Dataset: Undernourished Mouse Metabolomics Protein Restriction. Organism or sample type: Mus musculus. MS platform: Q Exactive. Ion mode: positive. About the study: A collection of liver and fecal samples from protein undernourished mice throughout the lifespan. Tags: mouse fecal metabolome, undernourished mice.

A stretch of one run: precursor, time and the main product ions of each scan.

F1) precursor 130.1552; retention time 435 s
Weak (<20%): 57.0683	74.0212	74.0940	77.9963	84.0780	96.0065	113.9602 | Strong (>20%): 87.0013	88.1093	130.1550

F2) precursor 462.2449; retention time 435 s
Weak (<20%): 57.0684	69.0680	71.0833	81.0673	83.0829	95.0825	101.0883	111.1134	120.9629	194.9969 | Strong (>20%): 299.2494	401.1926	419.2030	462.2441

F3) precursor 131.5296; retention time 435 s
Weak (<20%): 78.9964	87.0013	115.9605	116.9684 | Strong (>20%): 86.0937	88.0015	97.0065

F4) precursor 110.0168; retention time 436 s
Weak (<20%): 96.0065 | Strong (>20%): 77.9964	87.0013

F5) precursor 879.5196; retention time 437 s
Weak (<20%): 57.0320	57.0683	71.0833	81.0672	83.0828	85.0984	95.0825	98.9814	155.0054	268.2569 | Strong (>20%): 62.0582	299.2490	422.2527	440.2631

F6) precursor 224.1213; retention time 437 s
Weak (<20%): 56.9406	58.0636	72.9347	91.0514	97.9656	131.9702 | Strong (>20%): 79.0517	93.0670	113.9602	121.0611	141.9542	159.9642	165.0495	224.1210

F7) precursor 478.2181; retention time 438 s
Weak (<20%): 55.0527	57.0319	69.0678	79.0519	83.0828	95.0824	97.0979	109.0980	161.9660 | Strong (>20%): 67.0522	81.0674	337.2637	435.1776	478.2179

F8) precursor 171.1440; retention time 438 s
Weak (<20%): 55.0528 | Strong (>20%): 72.0422	83.0830	89.0682	171.1439

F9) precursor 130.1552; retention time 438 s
Weak (<20%): 57.0684	74.0212	74.0941	77.9963	96.0065	113.9600 | Strong (>20%): 87.0013	88.1093	130.1550

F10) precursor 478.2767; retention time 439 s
Weak (<20%): 55.0528	79.0515	83.0829	93.0670	97.0979	105.0669	109.0981	121.0979 | Strong (>20%): 67.0522	69.0676	81.0672	95.0827	337.2628	435.1762

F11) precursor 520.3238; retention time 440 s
Weak (<20%): 60.0792 | Strong (>20%): 86.0938	124.9961	184.0677

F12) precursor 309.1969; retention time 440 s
Weak (<20%): 55.0527	69.0677	71.0832	79.0515	93.0670	95.0826	99.0770	107.0821	109.0977 | Strong (>20%): 67.0522	81.0673	165.0857	171.0961	291.1862
